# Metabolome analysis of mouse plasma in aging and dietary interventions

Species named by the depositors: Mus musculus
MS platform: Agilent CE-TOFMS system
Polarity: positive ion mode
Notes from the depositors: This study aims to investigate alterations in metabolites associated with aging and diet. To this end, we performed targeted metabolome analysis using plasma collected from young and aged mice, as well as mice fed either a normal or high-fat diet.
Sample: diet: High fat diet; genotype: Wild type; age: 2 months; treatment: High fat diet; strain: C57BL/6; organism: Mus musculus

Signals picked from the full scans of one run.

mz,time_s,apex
66.324,1086,6.8e3
140.071,1086,5.2e3
162.990,1086,4.3e3
116.996,1086,5.1e3
68.071,1087,2.6e3
97.211,1088,2.6e3
311.260,1088,4.3e3
65.911,1089,1.0e4
66.973,1089,3.4e3
93.052,1089,2.9e3
162.995,1090,3.5e3
182.033,1090,2.9e3
87.079,1090,2.7e3
66.160,1090,1.3e4
425.213,1090,6.3e3
66.931,1091,3.6e3
65.953,1092,9.6e3
68.067,1094,2.7e3
487.366,1094,2.9e3
66.455,1096,5.6e3
66.756,1096,4.0e3
165.063,1096,5.2e3
135.027,1098,2.8e3
116.991,1098,5.6e3
182.038,1098,2.7e3
83.149,1100,2.6e3
67.304,1101,2.6e3
55.037,1102,1.1e4
66.024,1102,9.0e3
66.314,1102,7.0e3
385.291,1102,2.7e3
67.186,1102,3.1e3
425.219,1103,6.5e3
425.212,1104,7.0e3
66.409,1104,5.7e3
297.239,1104,2.8e3
134.997,1105,6.5e3
93.049,1106,3.1e3
66.361,1107,6.4e3
67.011,1107,3.1e3
